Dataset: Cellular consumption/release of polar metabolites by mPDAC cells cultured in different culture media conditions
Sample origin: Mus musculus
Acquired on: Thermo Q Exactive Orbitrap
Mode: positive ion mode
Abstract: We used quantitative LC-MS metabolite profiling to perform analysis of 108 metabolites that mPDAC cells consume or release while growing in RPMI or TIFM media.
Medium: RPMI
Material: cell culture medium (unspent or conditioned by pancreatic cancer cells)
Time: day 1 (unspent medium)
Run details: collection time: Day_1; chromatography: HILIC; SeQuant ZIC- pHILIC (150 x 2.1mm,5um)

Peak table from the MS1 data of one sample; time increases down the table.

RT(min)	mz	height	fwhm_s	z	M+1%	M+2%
7.99	136.107	2.8e5	10	-	-	-
7.99	424.003	2.5e5	8	-	-	-
7.99	586.857	2.4e5	17	-	-	-
7.99	224.308	2.2e5	7	-	-	-
7.99	92.482	2.1e5	15	-	-	-
7.99	133.073	2.1e5	17	-	-	-
7.99	205.906	1.9e5	15	-	-	-
7.99	111.360	1.9e5	19	-	-	-
7.99	506.437	1.8e5	11	-	-	-
7.99	301.950	1.7e5	17	-	-	-
7.99	88.802	1.6e5	18	-	-	-
7.99	87.603	1.4e5	19	-	-	-
7.99	98.797	1.3e5	6	-	-	-
7.99	93.019	1.3e5	21	-	-	-
7.99	74.202	1.3e5	9	-	-	-
7.99	78.099	1.1e5	8	-	-	-
8.01	71.069	6.3e5	13	-	-	-
8.01	212.140	5.6e5	171	-	-	-
8.01	354.203	5.3e5	13	-	-	-
8.01	638.185	4.5e5	8	-	-	-
8.01	194.049	3.8e5	14	-	-	-
8.01	159.602	2.9e5	12	-	-	-
8.01	294.446	2.4e5	17	-	-	-
8.01	523.467	2.4e5	15	-	-	-
8.01	384.584	2.3e5	14	-	-	-
8.01	168.776	2.2e5	14	-	-	-
8.01	235.148	2.1e5	5	-	-	-
8.01	411.559	2.0e5	14	-	-	-
8.01	188.480	2.0e5	8	-	-	-
8.01	109.809	1.9e5	14	-	-	-
8.01	128.709	1.9e5	18	-	-	-
8.01	184.731	1.8e5	18	-	-	-
8.01	329.140	1.7e5	7	-	-	-
8.01	158.611	1.6e5	18	-	-	-
8.01	79.115	1.6e5	15	-	-	-
8.01	312.403	1.6e5	15	-	-	-
8.01	188.445	1.4e5	22	-	-	-
8.01	71.804	1.4e5	12	-	-	-
8.01	98.001	1.4e5	18	-	-	-
8.01	90.042	1.4e5	14	-	-	-
8.01	115.123	1.4e5	8	-	-	-
8.01	85.200	1.4e5	11	-	-	-
8.01	227.562	1.3e5	8	-	-	-
8.01	97.533	1.3e5	18	-	-	-
8.01	82.646	1.3e5	20	-	-	-
8.01	81.207	1.2e5	9	-	-	-
8.01	74.539	1.2e5	21	-	-	-
8.03	247.141	4.6e5	15	-	-	-
8.03	865.326	3.3e5	7	-	-	-
8.03	143.082	3.0e5	14	-	-	-
8.03	159.485	2.6e5	12	-	-	-
8.03	350.418	2.5e5	17	-	-	-
8.03	753.779	2.3e5	18	-	-	-
8.03	192.273	2.2e5	14	-	-	-
8.03	232.649	2.0e5	15	-	-	-
8.03	173.116	2.0e5	14	-	-	-
8.03	86.420	2.0e5	18	-	-	-
8.03	144.157	1.8e5	18	-	-	-
8.03	453.406	1.8e5	15	-	-	-
8.03	162.562	1.8e5	15	-	-	-
8.03	94.785	1.8e5	18	-	-	-
8.03	245.197	1.7e5	17	-	-	-
8.03	271.362	1.7e5	21	-	-	-
8.03	469.817	1.7e5	8	-	-	-
8.03	89.217	1.6e5	14	-	-	-
8.03	82.284	1.5e5	11	-	-	-
8.03	332.186	1.5e5	25	-	-	-
8.03	155.740	1.4e5	19	-	-	-
8.03	237.907	1.4e5	22	-	-	-
8.03	96.144	1.3e5	11	-	-	-
8.03	85.206	1.3e5	14	-	-	-
8.03	73.610	1.3e5	22	-	-	-
8.03	103.912	1.3e5	11	-	-	-
8.03	85.213	1.3e5	12	-	-	-
8.05	121.095	5.4e5	13	-	-	-
8.05	117.077	5.1e5	13	-	-	-
8.05	113.071	4.3e5	52	-	-	-
8.05	306.031	3.7e5	8	-	-	-
8.05	185.093	3.6e5	55	-	-	-
8.05	335.082	3.6e5	8	-	-	-
8.05	142.134	2.9e5	55	-	-	-
8.05	216.327	1.9e5	17	-	-	-
8.05	108.151	1.8e5	13	-	-	-
8.05	287.219	1.8e5	15	-	-	-
8.05	271.414	1.8e5	7	-	-	-
8.05	360.178	1.7e5	21	-	-	-
8.05	102.889	1.6e5	9	-	-	-
8.05	81.562	1.6e5	11	-	-	-
8.05	94.786	1.6e5	17	-	-	-
8.05	85.192	1.5e5	11	-	-	-
8.05	77.766	1.2e5	14	-	-	-
8.05	88.810	1.1e5	18	-	-	-
8.05	90.458	8.2e4	21	-	-	-
8.07	662.505	3.1e5	16	-	-	-
8.07	121.104	2.7e5	15	-	-	-
8.07	865.309	2.6e5	20	-	-	-
8.07	139.018	1.9e5	11	-	-	-
8.07	437.021	1.7e5	19	-	-	-
8.07	256.783	1.7e5	20	-	-	-
8.07	74.219	1.1e5	12	-	-	-
8.07	73.917	1.1e5	19	-	-	-
8.09	437.231	4.3e5	8	-	-	-
8.09	116.046	3.7e5	11	-	-	-
8.09	116.099	3.3e5	13	-	-	-
8.09	328.162	2.6e5	18	-	-	-
8.09	350.414	2.1e5	24	-	-	-
8.09	149.337	1.4e5	25	-	-	-
8.11	159.542	3.9e5	14	-	-	-
8.11	333.170	3.0e5	13	-	-	-
8.11	166.108	2.9e5	68	-	-	-
8.11	366.187	2.0e5	15	-	-	-
8.11	112.087	1.9e5	18	-	-	-
8.11	246.243	1.3e5	9	-	-	-
8.11	262.067	1.2e5	19	-	-	-
8.13	367.129	5.1e5	13	-	-	-
8.13	443.244	4.4e5	11	-	-	-
8.13	287.153	3.4e5	11	-	-	-
8.13	193.095	2.7e5	13	-	-	-
8.13	189.124	2.5e5	15	-	-	-
8.13	150.113	2.0e5	8	-	-	-
8.13	444.238	1.7e5	9	-	-	-
8.13	391.163	1.6e5	14	-	-	-
8.13	322.160	1.3e5	11	-	-	-
8.13	163.108	1.3e5	14	-	-	-
8.15	449.120	6.5e5	15	-	-	-
8.15	556.234	5.7e5	12	-	-	-
8.15	505.262	3.3e5	12	-	-	-
8.15	675.288	3.0e5	8	-	-	-
8.15	206.082	2.8e5	15	-	-	-
8.15	122.094	2.8e5	5	-	-	-
8.15	305.154	2.7e5	13	-	-	-
8.15	335.099	1.9e5	6	-	-	-
8.15	271.142	1.8e5	13	-	-	-
8.15	167.121	1.7e5	5	-	-	-
8.15	614.190	1.7e5	9	-	-	-
8.15	181.109	1.7e5	9	-	-	-
8.15	159.486	1.7e5	6	-	-	-
8.15	471.102	1.4e5	15	-	-	-
8.15	399.149	1.3e5	9	-	-	-
8.15	353.125	1.3e5	8	-	-	-
8.15	443.141	1.2e5	12	-	-	-
8.15	555.237	1.1e5	7	-	-	-
8.15	164.067	1.1e5	5	-	-	-
8.15	104.427	9.1e4	9	-	-	-
8.17	122.072	6.5e5	13	-	-	-
8.17	140.082	4.8e5	13	-	-	-
8.17	448.124	4.3e5	14	-	-	-
8.17	278.097	4.2e5	20	-	-	-
8.17	182.073	3.9e5	5	-	-	-
8.17	343.147	3.8e5	12	-	-	-
8.17	250.052	3.5e5	14	-	-	-
8.17	667.302	3.5e5	7	-	-	-
8.17	184.086	3.2e5	13	-	-	-
8.17	674.290	2.7e5	7	-	-	-
8.17	423.124	2.4e5	13	-	-	-
8.17	104.061	2.1e5	7	-	-	-
8.17	163.098	2.1e5	11	-	-	-
8.17	526.192	1.6e5	8	-	-	-
8.17	521.119	1.5e5	6	-	-	-
8.17	280.093	1.4e5	9	-	-	-
8.17	219.133	1.2e5	9	-	-	-
8.17	167.018	1.1e5	7	-	-	-
8.17	74.209	9.9e4	9	-	-	-
8.19	443.168	3.4e5	14	-	-	-
8.19	130.098	2.1e5	8	-	-	-
8.19	608.213	2.0e5	5	-	-	-
8.19	338.191	1.6e5	9	-	-	-
8.19	224.112	1.6e5	14	-	-	-
8.19	508.224	1.5e5	8	-	-	-
8.19	616.177	1.5e5	11	-	-	-
8.19	196.081	1.4e5	9	-	-	-
8.19	306.182	1.4e5	27	-	-	-
8.19	196.049	1.3e5	5	-	-	-
8.19	440.385	9.8e4	14	-	-	-
8.21	119.049	4.3e5	7	-	-	-
8.21	337.161	4.3e5	8	-	-	-
8.21	226.045	3.5e5	20	-	-	-
8.21	258.052	3.0e5	20	-	-	-
8.21	360.124	2.1e5	9	-	-	-
8.21	164.071	2.0e5	13	-	-	-
8.21	170.093	2.0e5	14	-	-	-
8.21	150.059	1.8e5	25	-	-	-
8.21	164.101	1.8e5	18	-	-	-
8.21	123.103	1.3e5	12	-	-	-
8.21	302.148	1.2e5	17	-	-	-
8.21	365.191	1.2e5	9	-	-	-
8.21	116.086	1.1e5	6	-	-	-
8.21	692.169	1.0e5	6	-	-	-
8.21	149.024	9.5e4	7	-	-	-
8.21	367.119	9.3e4	13	-	-	-
8.21	224.326	8.3e4	6	-	-	-
8.21	162.076	8.0e4	15	-	-	-
8.21	102.128	7.1e4	67	-	-	-
8.21	115.618	6.7e4	14	-	-	-
8.23	503.243	3.1e5	11	-	-	-
8.23	426.228	3.0e5	14	-	-	-
8.23	212.085	2.6e5	16	-	-	-
8.23	214.100	2.3e5	19	-	-	-
8.23	212.106	2.1e5	5	-	-	-
8.23	357.071	2.0e5	19	-	-	-
8.23	222.113	1.2e5	48	-	-	-
8.23	72.081	1.2e5	17	-	-	-
8.23	260.059	9.9e4	12	-	-	-
8.23	366.132	9.1e4	8	-	-	-
8.23	382.090	7.9e4	13	-	-	-
8.23	130.984	7.4e4	11	-	-	-
8.25	261.122	5.9e5	49	-	-	-
8.25	393.170	3.1e5	16	-	-	-
8.25	527.098	2.8e5	18	-	-	-
8.25	183.078	2.4e5	14	-	-	-
8.25	216.067	2.2e5	13	-	-	-
8.25	275.104	2.0e5	19	-	-	-
8.25	128.071	1.6e5	47	-	-	-
8.25	280.140	1.3e5	11	-	-	-
8.25	335.108	1.2e5	6	-	-	-
8.25	166.087	1.1e5	17	-	-	-
8.25	361.030	1.0e5	17	-	-	-
8.25	424.000	8.4e4	11	-	-	-
8.25	142.087	7.1e4	16	-	-	-
8.25	267.073	7.1e4	9	-	-	-
8.25	395.814	6.4e4	7	-	-	-
8.25	117.108	6.1e4	6	-	-	-
8.27	283.053	4.2e5	19	-	-	-
8.27	346.140	2.5e5	12	-	-	-
8.27	145.098	2.0e5	47	-	-	-
8.27	148.048	1.7e5	13	-	-	-
8.27	205.128	1.5e5	20	-	-	-
8.27	188.071	1.3e5	9	-	-	-
8.27	118.065	1.2e5	13	-	-	-
8.27	294.155	1.1e5	12	-	-	-
8.27	330.179	9.2e4	9	-	-	-
8.27	144.103	9.2e4	13	-	-	-
8.27	335.158	8.7e4	18	-	-	-
8.27	400.739	7.9e4	9	-	-	-
8.27	325.853	7.4e4	6	-	-	-
8.27	668.108	7.2e4	8	-	-	-
8.27	300.244	6.4e4	13	-	-	-
8.27	784.879	6.0e4	7	-	-	-
8.27	91.054	5.7e4	11	-	-	-
8.27	174.086	5.6e4	5	-	-	-
8.27	86.032	4.9e4	8	-	-	-
8.29	291.169	5.5e5	18	-	-	-
8.29	212.106	1.9e5	14	-	-	-
8.29	285.048	1.4e5	12	-	-	-
8.29	215.095	1.3e5	13	-	-	-
8.29	170.118	7.0e4	13	-	-	-
8.29	100.076	6.7e4	10	-	-	-
8.29	310.238	6.6e4	61	-	-	-
8.29	394.353	5.9e4	41	-	-	-
8.29	290.165	5.6e4	9	-	-	-
8.31	362.026	4.7e5	25	1	16	-
8.31	267.119	3.2e5	13	-	-	-
8.31	315.159	3.2e5	17	-	-	-
8.31	420.214	9.2e4	11	-	-	-
8.31	103.087	8.9e4	13	-	-	-
8.31	98.072	8.5e4	5	-	-	-
8.31	383.067	6.7e4	6	-	-	-
8.31	416.216	6.6e4	41	-	-	-
8.31	526.433	6.2e4	13	-	-	-
8.31	229.155	4.6e4	10	-	-	-
8.31	194.045	4.5e4	42	-	-	-
8.33	305.177	4.3e5	15	-	-	-
8.33	86.060	3.5e5	50	-	-	-
8.33	173.129	6.5e4	11	-	-	-
8.35	250.140	2.3e5	12	-	-	-
8.35	249.137	1.4e5	11	-	-	-
8.35	384.008	1.3e5	12	-	-	-
8.35	123.041	7.5e4	16	-	-	-
8.35	198.124	6.2e4	33	-	-	-
8.35	248.028	6.0e4	8	-	-	-
8.35	865.327	5.9e4	16	-	-	-
8.37	104.074	1.2e5	17	-	-	-
8.37	128.082	5.6e4	35	-	-	-
8.37	354.337	5.4e4	42	-	-	-
8.37	294.446	5.0e4	27	-	-	-
8.39	226.141	1.5e5	17	-	-	-
8.39	224.133	6.1e4	10	-	-	-
8.39	268.105	4.8e4	5	-	-	-
8.41	245.195	4.4e4	16	-	-	-
8.41	133.063	4.3e4	18	-	-	-
8.43	280.166	2.0e5	71	-	-	-
8.43	321.198	5.4e4	7	-	-	-
8.43	163.076	5.1e4	52	-	-	-
8.43	337.172	4.4e4	18	-	-	-
8.43	97.076	4.1e4	11	-	-	-
8.45	230.125	8.6e4	16	-	-	-
8.45	356.372	7.5e4	53	-	-	-
8.45	399.892	6.1e4	36	-	-	-
8.45	157.170	5.4e4	43	-	-	-
8.45	228.233	4.4e4	18	-	-	-
8.45	277.096	4.3e4	31	-	-	-
8.47	384.157	2.7e5	13	-	-	-
8.47	282.119	1.2e5	13	-	-	-
8.47	447.279	7.4e4	10	-	-	-
8.47	181.100	7.4e4	10	-	-	-
8.47	264.167	5.9e4	8	-	-	-
8.47	92.071	5.7e4	33	-	-	-
8.47	133.106	4.5e4	17	-	-	-
8.47	168.133	4.5e4	7	-	-	-
8.49	162.113	6.0e5	13	1	8	-
8.49	169.137	5.7e5	13	-	-	-
8.49	172.153	8.4e4	17	-	-	-
8.49	647.459	7.8e4	48	-	-	-
8.49	159.548	6.8e4	5	-	-	-
8.49	292.153	5.2e4	10	-	-	-
8.49	172.110	4.6e4	49	-	-	-
8.51	196.119	7.3e4	12	-	-	-
8.51	237.137	5.5e4	23	-	-	-
8.51	401.888	4.8e4	33	-	-	-
8.51	234.918	4.2e4	8	-	-	-
8.53	233.114	1.2e5	15	-	-	-
8.53	168.946	7.1e4	33	-	-	-
8.53	146.118	5.6e4	13	-	-	-
8.53	299.156	5.2e4	15	-	-	-
8.53	350.327	4.5e4	40	-	-	-
8.55	251.076	7.2e4	14	-	-	-
8.55	229.094	6.6e4	16	-	-	-
8.57	342.203	1.1e5	40	-	-	-
8.57	259.141	4.4e4	11	-	-	-
8.59	223.157	3.6e5	45	-	-	-
8.59	322.911	1.2e5	36	-	-	-
8.59	238.181	1.1e5	69	-	-	-
8.59	225.124	5.8e4	40	-	-	-
8.59	168.097	5.8e4	16	-	-	-
8.59	522.873	5.7e4	36	-	-	-
8.59	141.079	5.3e4	13	-	-	-
8.59	106.972	4.7e4	31	-	-	-
8.59	244.080	4.4e4	11	-	-	-
8.59	335.101	4.2e4	10	-	-	-
8.61	128.954	4.2e5	33	-	-	-
8.61	295.173	2.2e5	13	-	-	-
8.61	203.053	2.2e5	15	-	-	-
8.61	175.108	1.7e5	17	-	-	-
8.61	240.176	1.7e5	16	-	-	-
8.61	330.170	1.4e5	17	-	-	-
8.61	182.132	1.4e5	12	-	-	-
8.61	226.083	7.9e4	28	-	-	-
8.61	401.172	6.6e4	13	-	-	-
8.61	424.119	5.6e4	8	-	-	-
8.61	294.119	5.5e4	17	-	-	-
8.61	145.986	4.6e4	22	-	-	-
8.61	104.081	4.5e4	17	-	-	-
8.63	372.292	2.5e5	16	-	-	-
8.63	201.087	1.3e5	75	-	-	-
8.63	398.173	1.2e5	12	-	-	-
8.63	104.075	1.1e5	17	-	-	-
8.63	285.225	9.7e4	17	-	-	-
8.63	147.023	7.7e4	15	-	-	-
8.63	192.087	6.6e4	15	-	-	-
8.63	396.917	4.7e4	30	-	-	-
8.63	388.343	4.5e4	7	-	-	-
8.63	610.263	4.3e4	12	-	-	-
8.63	207.107	4.2e4	5	-	-	-
8.65	318.130	1.2e5	18	-	-	-
8.65	348.178	9.7e4	12	-	-	-
8.65	299.204	6.4e4	24	-	-	-
8.65	76.031	6.0e4	12	-	-	-
8.65	203.140	4.5e4	15	-	-	-
8.65	97.992	4.2e4	12	-	-	-
8.67	180.116	3.6e5	15	-	-	-
8.67	176.092	1.3e5	31	-	-	-
8.67	172.070	1.0e5	15	-	-	-
8.67	310.096	9.1e4	12	-	-	-
8.67	215.034	7.9e4	13	-	-	-
8.67	195.048	4.6e4	10	-	-	-
8.69	171.064	1.4e5	8	-	-	-
8.69	261.138	1.1e5	24	-	-	-
8.69	186.650	9.2e4	10	-	-	-
8.69	292.086	6.9e4	15	-	-	-
8.69	228.098	6.0e4	30	-	-	-
8.69	237.129	5.8e4	19	-	-	-
8.69	500.891	4.9e4	36	-	-	-
8.69	190.050	4.9e4	46	-	-	-
8.69	156.039	4.8e4	8	-	-	-
8.69	244.064	4.5e4	13	-	-	-
8.69	344.229	4.4e4	36	-	-	-
8.69	153.041	4.3e4	11	-	-	-
8.69	275.104	4.3e4	16	-	-	-
8.69	662.503	4.2e4	25	-	-	-
8.69	186.149	4.0e4	34	-	-	-
8.71	170.067	5.6e5	12	-	-	-
8.71	149.027	3.6e5	12	-	-	-
8.71	188.036	2.5e5	13	-	-	-
8.71	171.063	1.3e5	12	-	-	-
8.71	171.076	1.2e5	13	-	-	-
8.71	243.109	1.2e5	13	-	-	-
8.71	173.074	1.1e5	12	-	-	-
8.71	256.082	9.7e4	12	-	-	-
8.71	238.072	8.6e4	12	-	-	-
8.71	173.093	7.4e4	21	-	-	-
8.71	199.170	7.3e4	18	-	-	-
8.71	171.061	7.2e4	12	-	-	-
8.71	300.202	6.9e4	27	-	-	-
8.71	227.133	6.5e4	8	-	-	-
8.71	149.111	6.1e4	8	-	-	-
8.71	395.167	5.8e4	16	-	-	-
8.71	253.160	5.7e4	16	-	-	-
8.71	444.895	4.7e4	30	-	-	-
8.71	283.166	4.6e4	22	-	-	-
8.71	275.172	4.3e4	8	-	-	-
